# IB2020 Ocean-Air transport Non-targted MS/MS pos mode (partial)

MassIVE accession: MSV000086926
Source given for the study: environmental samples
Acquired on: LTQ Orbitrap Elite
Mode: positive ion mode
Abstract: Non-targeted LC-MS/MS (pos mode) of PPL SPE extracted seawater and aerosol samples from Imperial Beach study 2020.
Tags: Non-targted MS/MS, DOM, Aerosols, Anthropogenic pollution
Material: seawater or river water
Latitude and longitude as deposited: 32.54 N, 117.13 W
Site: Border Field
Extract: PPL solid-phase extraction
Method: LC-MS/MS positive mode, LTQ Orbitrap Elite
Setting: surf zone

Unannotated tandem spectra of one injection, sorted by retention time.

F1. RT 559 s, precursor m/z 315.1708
mzs = { 114.9607, 153.1015, 154.1078, 170.0849, 186.1640, 283.1131, 315.1693 };
intensities = { 3, 3, 32, 63, 3, 3, 100 };

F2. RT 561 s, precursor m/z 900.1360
mzs = { 132.1012, 190.1065, 192.1220, 320.1695, 400.2314, 440.2632, 494.3090, 572.3553, 574.3710, 576.3863, 608.3325, 610.3492, 736.2435, 738.2585 };
intensities = { 27, 5, 8, 9, 13, 6, 7, 100, 95, 10, 9, 8, 10, 6 };

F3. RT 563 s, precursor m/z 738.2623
mzs = { 574.3704, 575.3737, 576.3858, 610.3459 };
intensities = { 100, 12, 27, 5 };

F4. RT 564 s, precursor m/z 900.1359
mzs = { 132.1013, 190.1070, 320.1684, 360.1995, 400.2321, 494.3091, 572.3559, 573.3630, 574.3715, 576.3849, 608.3325, 610.3478, 736.2447, 738.2623 };
intensities = { 13, 7, 6, 4, 12, 9, 100, 4, 86, 9, 10, 7, 11, 6 };

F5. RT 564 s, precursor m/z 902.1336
mzs = { 132.1012, 190.1066, 320.1686, 400.2317, 494.3081, 572.3553, 573.3594, 574.3696, 575.3733, 576.3806, 608.3323, 610.3376, 736.2431, 738.2491 };
intensities = { 17, 8, 6, 9, 7, 100, 13, 97, 9, 18, 6, 9, 6, 9 };

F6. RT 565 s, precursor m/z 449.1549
mzs = { 365.0841, 383.0948, 403.1215, 408.1255, 421.1323, 426.1375, 444.1480, 449.1533 };
intensities = { 5, 17, 27, 12, 89, 100, 76, 22 };

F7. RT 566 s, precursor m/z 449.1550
mzs = { 383.0954, 403.1211, 408.1254, 421.1319, 426.1373, 444.1478, 449.1533 };
intensities = { 5, 19, 12, 71, 100, 77, 22 };

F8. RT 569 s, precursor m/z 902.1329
mzs = { 132.1015, 190.1062, 320.1689, 400.2310, 494.3056, 572.3550, 574.3697, 576.3811, 608.3302, 610.3393, 736.2241, 738.2489 };
intensities = { 12, 6, 6, 6, 6, 90, 100, 21, 5, 8, 4, 9 };

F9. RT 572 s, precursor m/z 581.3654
mzs = { 109.1007, 145.1004, 173.1322, 184.0725, 185.0759, 581.3669 };
intensities = { 5, 4, 5, 94, 19, 100 };

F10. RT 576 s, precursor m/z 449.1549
mzs = { 253.1942, 271.2039, 383.0966, 403.1215, 408.1266, 421.1323, 426.1376, 444.1485, 449.1578 };
intensities = { 4, 8, 10, 27, 7, 100, 58, 45, 11 };

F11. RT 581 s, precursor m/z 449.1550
mzs = { 155.0097, 383.0958, 403.1221, 408.1268, 421.1325, 426.1379, 444.1487, 449.1497 };
intensities = { 5, 15, 33, 6, 100, 40, 26, 6 };

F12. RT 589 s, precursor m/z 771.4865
mzs = { 771.4830, 771.6046, 771.6571 };
intensities = { 100, 3, 3 };

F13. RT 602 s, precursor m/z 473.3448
mzs = { 473.2856, 473.3427 };
intensities = { 12, 100 };

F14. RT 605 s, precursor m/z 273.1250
mzs = { 71.0849, 173.1314, 203.0459, 213.1262, 245.1311, 253.0646, 255.1363, 255.1736, 255.2097, 258.1385, 273.1265 };
intensities = { 4, 4, 94, 5, 4, 4, 4, 16, 7, 4, 100 };

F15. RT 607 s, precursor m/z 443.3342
mzs = { 331.1284, 443.3325 };
intensities = { 1, 100 };

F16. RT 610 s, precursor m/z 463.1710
mzs = { 397.1115, 417.1374, 422.1416, 435.1483, 440.1536, 458.1642, 463.1692 };
intensities = { 9, 22, 13, 100, 78, 67, 23 };

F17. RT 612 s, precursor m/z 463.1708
mzs = { 397.1108, 417.1371, 422.1423, 435.1478, 440.1532, 458.1638, 463.1707 };
intensities = { 8, 27, 11, 100, 79, 62, 26 };

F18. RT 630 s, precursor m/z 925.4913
mzs = { 252.9066, 305.2091, 347.0933, 365.0323, 405.1369, 458.8558, 467.2057, 476.8727, 489.2417, 515.2545, 651.2979, 677.3010, 844.2994, 925.4852 };
intensities = { 17, 8, 24, 13, 38, 35, 36, 28, 30, 15, 100, 26, 12, 61 };

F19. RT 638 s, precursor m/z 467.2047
mzs = { 198.9639, 242.9535, 311.0886, 312.0918, 355.0782, 356.0813, 467.2028 };
intensities = { 41, 32, 52, 6, 100, 12, 96 };

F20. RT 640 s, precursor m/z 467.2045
mzs = { 198.9639, 242.9535, 311.0886, 312.0921, 355.0781, 356.0813, 467.2027 };
intensities = { 41, 31, 51, 5, 100, 10, 96 };

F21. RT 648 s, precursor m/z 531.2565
mzs = { 411.3067, 412.3104, 451.2993, 515.2426, 531.2555 };
intensities = { 3, 1, 1, 6, 100 };

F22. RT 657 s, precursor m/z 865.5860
mzs = { 367.2774, 455.3320, 456.3353, 785.6249, 786.6283, 865.5810 };
intensities = { 8, 97, 33, 100, 86, 10 };

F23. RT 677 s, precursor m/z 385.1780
mzs = { 383.9957, 384.1340, 384.3256, 384.4187, 385.1413, 385.1779, 385.2904 };
intensities = { 1, 1, 1, 1, 14, 100, 23 };

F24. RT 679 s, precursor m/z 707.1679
mzs = { 148.8579, 182.9296, 192.8103, 254.0775, 279.8326, 300.1078, 327.7807, 334.1127, 366.3471, 384.2509, 421.7916, 644.5844, 645.2701, 684.6182 };
intensities = { 62, 72, 65, 66, 89, 68, 75, 71, 100, 67, 69, 69, 62, 74 };

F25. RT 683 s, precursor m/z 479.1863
mzs = { 191.0354, 246.0902, 260.1058, 261.1136, 274.1213, 275.1291, 288.1365, 316.1687, 341.0696, 395.1145, 451.1638, 456.1682, 474.1794, 479.1885 };
intensities = { 17, 13, 43, 28, 55, 21, 15, 17, 9, 9, 38, 26, 100, 16 };

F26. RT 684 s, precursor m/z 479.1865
mzs = { 191.0356, 246.0905, 260.1062, 261.1139, 274.1216, 275.1290, 288.1363, 316.1680, 327.0551, 395.1173, 451.1637, 456.1703, 474.1799, 479.1852 };
intensities = { 16, 22, 59, 30, 58, 20, 16, 27, 14, 17, 53, 29, 100, 21 };

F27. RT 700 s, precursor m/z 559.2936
mzs = { 559.2915 };
intensities = { 100 };

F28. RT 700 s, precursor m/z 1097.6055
mzs = { 115.8617, 208.2424, 326.9830, 425.2690, 426.8824, 432.7180, 454.2906, 559.2918, 560.2952, 561.2973, 735.3838, 748.3755, 798.5602, 872.6707 };
intensities = { 5, 5, 5, 5, 5, 5, 5, 63, 100, 67, 5, 5, 5, 5 };

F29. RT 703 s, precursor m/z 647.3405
mzs = { 527.3891, 528.3924, 647.3380 };
intensities = { 3, 1, 100 };

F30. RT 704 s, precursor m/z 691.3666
mzs = { 571.4161, 572.4200, 691.3646 };
intensities = { 3, 1, 100 };

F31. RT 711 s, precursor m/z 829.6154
mzs = { 82.0668, 124.9524, 145.0681, 206.2363, 321.2386, 337.2727, 350.8452, 378.9941, 467.1964, 531.3629, 562.8505, 657.5041, 733.6967, 829.6130 };
intensities = { 6, 5, 6, 6, 30, 15, 5, 5, 12, 100, 6, 34, 8, 69 };

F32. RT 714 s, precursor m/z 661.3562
mzs = { 92.8947, 114.9161, 128.0311, 195.0010, 195.0985, 400.7610, 405.2196, 421.2643, 467.3666, 489.3539, 541.4052, 574.4437, 602.7213, 628.8575 };
intensities = { 11, 11, 23, 14, 21, 11, 28, 100, 18, 51, 49, 67, 10, 11 };

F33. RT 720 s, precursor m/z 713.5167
mzs = { 64.9276, 72.0563, 89.0632, 294.7117, 319.3801, 362.8547, 479.2754, 533.1074, 536.6362, 570.9114, 593.0968, 630.3672, 663.4278, 713.5139 };
intensities = { 3, 3, 3, 3, 3, 3, 44, 4, 3, 3, 3, 3, 4, 100 };

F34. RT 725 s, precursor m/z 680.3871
mzs = { 413.1826, 483.2610, 484.2643, 680.3837 };
intensities = { 2, 36, 11, 100 };

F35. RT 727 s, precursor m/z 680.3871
mzs = { 413.1837, 483.2614, 484.2649, 680.3840 };
intensities = { 2, 36, 9, 100 };

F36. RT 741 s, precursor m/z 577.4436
mzs = { 76.0675, 134.8915, 195.0985, 227.1484, 269.2841, 322.7285, 325.1625, 325.7937, 383.2408, 404.0839, 405.2225, 447.3069, 452.7136, 577.4492 };
intensities = { 5, 6, 7, 6, 6, 6, 12, 6, 13, 7, 51, 24, 6, 100 };

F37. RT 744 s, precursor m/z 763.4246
mzs = { 63.8977, 119.8828, 195.0021, 197.7712, 198.9742, 216.1277, 321.7623, 396.1313, 642.6387, 643.4603, 763.4194 };
intensities = { 2, 1, 13, 1, 4, 1, 2, 2, 2, 3, 100 };

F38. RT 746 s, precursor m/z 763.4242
mzs = { 51.0151, 57.9994, 104.8671, 144.9007, 195.0019, 198.9747, 218.1463, 255.2901, 350.0779, 397.9472, 487.2396, 717.5668, 763.4188 };
intensities = { 5, 5, 6, 5, 48, 14, 6, 5, 6, 5, 5, 6, 100 };

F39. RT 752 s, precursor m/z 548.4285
mzs = { 51.9520, 60.0312, 73.8979, 94.9263, 130.0230, 130.8845, 136.0354, 177.9179, 181.2100, 204.0867, 242.2424, 296.2185, 320.2166, 548.4315 };
intensities = { 6, 5, 6, 6, 6, 5, 6, 5, 5, 5, 6, 6, 18, 100 };

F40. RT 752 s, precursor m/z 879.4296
mzs = { 270.9848, 321.1784, 329.0264, 603.2174, 604.2199, 879.4241 };
intensities = { 14, 18, 9, 100, 5, 37 };

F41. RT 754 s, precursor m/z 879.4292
mzs = { 270.9846, 321.1783, 329.0265, 577.2007, 603.2181, 629.2319, 879.4250 };
intensities = { 18, 22, 10, 14, 100, 9, 47 };

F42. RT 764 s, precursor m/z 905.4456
mzs = { 270.9843, 288.9951, 321.1773, 329.0259, 347.1937, 603.2175, 629.2332, 905.4402 };
intensities = { 26, 4, 11, 17, 19, 100, 47, 52 };

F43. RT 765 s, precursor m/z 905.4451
mzs = { 270.9846, 288.9956, 321.1794, 329.0265, 347.1937, 603.2182, 629.2337, 905.4399 };
intensities = { 25, 5, 15, 16, 20, 100, 50, 58 };

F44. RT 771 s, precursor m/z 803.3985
mzs = { 270.9849, 273.1796, 288.9955, 293.1471, 329.0260, 555.2184, 575.1876, 803.3953 };
intensities = { 16, 11, 4, 11, 12, 100, 93, 85 };

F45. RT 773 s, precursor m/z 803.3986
mzs = { 270.9848, 273.1805, 288.9984, 293.1487, 329.0280, 555.2181, 575.1873, 803.3940 };
intensities = { 27, 8, 5, 11, 10, 99, 92, 100 };

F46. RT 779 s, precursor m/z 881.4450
mzs = { 270.9843, 288.9962, 321.1787, 323.1941, 329.0264, 603.2178, 604.2242, 605.2333, 606.2330, 881.4417 };
intensities = { 29, 5, 15, 16, 16, 100, 7, 69, 4, 68 };

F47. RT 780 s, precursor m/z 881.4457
mzs = { 270.9847, 288.9957, 321.1788, 323.1940, 329.0264, 603.2183, 604.2211, 605.2335, 606.2365, 881.4411 };
intensities = { 29, 6, 14, 17, 16, 100, 26, 73, 17, 63 };

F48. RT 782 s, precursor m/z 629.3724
mzs = { 629.3698 };
intensities = { 100 };

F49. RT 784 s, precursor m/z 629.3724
mzs = { 629.3700, 629.4993 };
intensities = { 100, 3 };

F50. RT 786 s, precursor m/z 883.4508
mzs = { 270.9848, 272.9842, 321.1797, 322.1820, 323.1938, 324.1985, 329.0256, 331.0241, 603.2153, 604.2226, 605.2219, 606.2376, 607.2350, 883.4439 };
intensities = { 18, 9, 13, 10, 12, 9, 7, 8, 12, 43, 86, 31, 57, 100 };

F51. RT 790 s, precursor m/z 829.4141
mzs = { 270.9847, 319.1629, 329.0262, 555.2184, 556.2201, 601.2022, 829.4098 };
intensities = { 11, 12, 11, 100, 4, 13, 32 };

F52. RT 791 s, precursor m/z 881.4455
mzs = { 270.9846, 288.9953, 321.1784, 323.1946, 329.0265, 579.2197, 603.2179, 604.2185, 605.2332, 606.2324, 881.4401 };
intensities = { 31, 6, 14, 17, 13, 9, 100, 13, 78, 8, 89 };

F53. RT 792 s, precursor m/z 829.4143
mzs = { 270.9852, 319.1627, 329.0255, 555.2182, 601.2026, 829.4099 };
intensities = { 9, 13, 11, 100, 15, 30 };

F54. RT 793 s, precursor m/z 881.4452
mzs = { 270.9846, 288.9947, 321.1784, 323.1934, 329.0260, 355.2219, 579.2227, 603.2180, 605.2344, 881.4407 };
intensities = { 24, 4, 14, 16, 16, 4, 9, 100, 74, 79 };

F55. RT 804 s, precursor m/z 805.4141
mzs = { 270.9846, 273.1779, 295.1625, 329.0277, 553.1938, 555.2177, 577.2028, 805.4098 };
intensities = { 17, 8, 10, 11, 5, 99, 75, 100 };

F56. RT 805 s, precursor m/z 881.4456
mzs = { 108.9186, 180.8656, 270.9861, 297.7294, 321.1809, 323.1971, 329.0268, 361.6830, 387.2743, 463.8313, 603.2189, 605.2358, 771.7562, 881.4425 };
intensities = { 5, 6, 18, 5, 15, 12, 13, 6, 5, 6, 100, 64, 5, 72 };

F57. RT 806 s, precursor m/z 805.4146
mzs = { 270.9847, 273.1786, 295.1614, 329.0268, 555.2184, 556.2145, 577.2028, 805.4095 };
intensities = { 19, 9, 12, 13, 97, 4, 100, 97 };

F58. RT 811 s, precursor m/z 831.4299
mzs = { 270.9854, 273.1797, 321.1791, 329.0251, 555.2177, 579.2190, 603.2173, 831.4253 };
intensities = { 15, 5, 11, 10, 100, 13, 32, 63 };

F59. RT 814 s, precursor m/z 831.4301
mzs = { 239.0943, 270.9848, 273.1782, 299.0603, 321.1782, 329.0261, 355.0684, 359.0266, 555.2181, 556.2210, 579.2216, 603.2180, 604.2209, 831.4261 };
intensities = { 5, 19, 7, 8, 14, 12, 9, 5, 100, 22, 4, 47, 10, 67 };

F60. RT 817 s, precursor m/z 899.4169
mzs = { 58.0177, 231.9216, 247.9891, 270.9814, 283.1031, 313.8513, 321.1774, 345.0189, 402.9669, 503.3737, 555.2184, 603.2187, 657.4947, 831.4243 };
intensities = { 5, 4, 5, 9, 5, 7, 7, 7, 4, 5, 77, 38, 5, 100 };

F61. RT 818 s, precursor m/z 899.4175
mzs = { 186.9293, 270.9850, 321.1789, 345.0219, 543.3904, 555.2182, 603.2184, 609.7065, 831.4253, 832.4023 };
intensities = { 5, 11, 5, 6, 4, 68, 44, 5, 100, 5 };

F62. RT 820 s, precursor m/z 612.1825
mzs = { 91.0567, 167.0546, 239.0938, 240.0945, 241.0908, 285.0081, 299.0602, 300.0609, 301.0578, 355.0681, 356.0688, 357.0661, 375.0765, 420.9910 };
intensities = { 38, 27, 60, 19, 27, 22, 41, 16, 32, 62, 38, 100, 18, 20 };

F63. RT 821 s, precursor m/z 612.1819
mzs = { 91.0567, 167.0545, 239.0938, 240.0946, 241.0907, 285.0078, 299.0602, 300.0605, 301.0577, 355.0680, 356.0683, 357.0660, 375.0768, 420.9908 };
intensities = { 36, 29, 50, 16, 24, 21, 37, 16, 31, 60, 36, 100, 17, 18 };

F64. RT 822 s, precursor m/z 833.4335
mzs = { 270.9856, 271.9885, 272.9811, 273.1776, 321.1793, 329.0276, 331.0236, 555.2152, 556.2205, 557.2189, 603.2169, 604.2209, 605.2192, 833.4285 };
intensities = { 16, 6, 9, 14, 11, 9, 6, 20, 49, 88, 11, 27, 64, 100 };

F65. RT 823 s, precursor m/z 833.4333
mzs = { 270.9837, 271.9896, 272.9838, 273.1801, 321.1774, 329.0272, 331.0277, 555.2163, 556.2209, 557.2191, 603.2188, 604.2194, 605.2198, 833.4279 };
intensities = { 10, 5, 5, 7, 10, 7, 4, 16, 38, 61, 7, 18, 46, 100 };

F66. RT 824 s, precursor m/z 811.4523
mzs = { 285.2412, 299.1968, 300.1985, 325.2332, 326.2366, 327.2412, 341.0492, 355.2207, 373.2313, 374.2374, 375.2372, 583.4301, 584.4341, 585.4366 };
intensities = { 9, 11, 5, 41, 18, 10, 5, 9, 20, 15, 7, 79, 44, 100 };

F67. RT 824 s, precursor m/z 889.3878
mzs = { 135.0644, 270.9852, 555.2175, 603.2169, 736.3463, 831.4252 };
intensities = { 4, 9, 53, 38, 4, 100 };

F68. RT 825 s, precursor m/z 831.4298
mzs = { 270.9847, 273.1789, 288.9954, 321.1783, 329.0261, 555.2180, 556.2214, 557.2193, 603.2179, 604.2211, 605.2204, 831.4255 };
intensities = { 25, 11, 4, 13, 12, 100, 32, 8, 65, 26, 6, 69 };

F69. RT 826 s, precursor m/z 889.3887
mzs = { 63.9225, 270.9834, 467.0880, 555.2177, 603.2180, 807.4479, 831.4237, 858.4894 };
intensities = { 4, 11, 4, 58, 35, 5, 100, 4 };

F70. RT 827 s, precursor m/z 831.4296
mzs = { 270.9847, 273.1790, 321.1790, 329.0266, 555.2185, 556.2219, 557.2195, 603.2183, 604.2215, 605.2215, 831.4259 };
intensities = { 23, 10, 13, 12, 100, 28, 6, 64, 21, 4, 68 };

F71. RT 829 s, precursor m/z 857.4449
mzs = { 270.9854, 329.0244, 347.1949, 555.2184, 581.2338, 603.2181, 629.2358, 857.4410 };
intensities = { 16, 11, 10, 100, 13, 13, 20, 64 };

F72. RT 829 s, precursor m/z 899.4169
mzs = { 53.8943, 75.9404, 206.8734, 213.0120, 232.9448, 267.9773, 270.9842, 321.1779, 345.0168, 512.5413, 555.2177, 603.2206, 703.9606, 831.4263 };
intensities = { 5, 5, 5, 6, 5, 5, 11, 9, 8, 5, 61, 35, 5, 100 };

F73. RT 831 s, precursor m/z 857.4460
mzs = { 270.9849, 273.1787, 329.0268, 347.1934, 555.2183, 556.2231, 581.2341, 603.2183, 629.2332, 857.4406 };
intensities = { 11, 6, 8, 10, 100, 5, 5, 4, 20, 48 };

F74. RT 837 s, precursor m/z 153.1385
mzs = { 70.9413, 88.9518, 102.0209, 106.9625, 111.9677, 129.9782, 130.0159, 147.9654, 147.9740, 148.0266, 153.1379 };
intensities = { 1, 2, 1, 2, 13, 19, 7, 1, 2, 2, 100 };

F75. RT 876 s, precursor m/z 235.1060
mzs = { 111.0530, 151.0383, 175.0740, 175.1107, 179.1049, 189.0892, 189.1260, 207.0528, 207.1361, 217.0846, 217.1209, 235.1044 };
intensities = { 14, 48, 4, 4, 2, 4, 4, 3, 2, 2, 4, 100 };

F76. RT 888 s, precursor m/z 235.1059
mzs = { 111.0529, 151.0383, 175.0741, 175.1110, 189.0894, 189.1264, 207.0530, 217.0845, 217.1207, 235.1049 };
intensities = { 16, 52, 5, 3, 3, 4, 3, 3, 6, 100 };

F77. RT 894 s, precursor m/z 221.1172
mzs = { 137.0956, 147.0800, 161.0597, 161.0954, 165.0539, 175.0739, 175.1108, 179.1056, 193.0849, 193.1210, 203.0695, 203.1054, 203.1426, 221.1146 };
intensities = { 5, 5, 6, 12, 16, 6, 10, 20, 6, 6, 6, 15, 7, 100 };

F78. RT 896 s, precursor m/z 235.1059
mzs = { 111.0531, 115.0366, 151.0384, 175.0759, 175.1112, 179.1063, 189.0913, 189.1265, 206.9704, 207.0542, 207.1011, 217.0859, 217.1231, 235.1067 };
intensities = { 16, 3, 47, 4, 4, 3, 3, 4, 2, 5, 2, 4, 3, 100 };

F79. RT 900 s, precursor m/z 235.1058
mzs = { 111.0531, 115.0366, 147.1168, 151.0384, 161.0958, 175.0756, 175.1112, 179.1070, 189.0908, 193.1221, 207.0543, 217.0857, 217.1205, 235.1068 };
intensities = { 19, 3, 3, 47, 2, 3, 5, 3, 3, 3, 3, 4, 5, 100 };
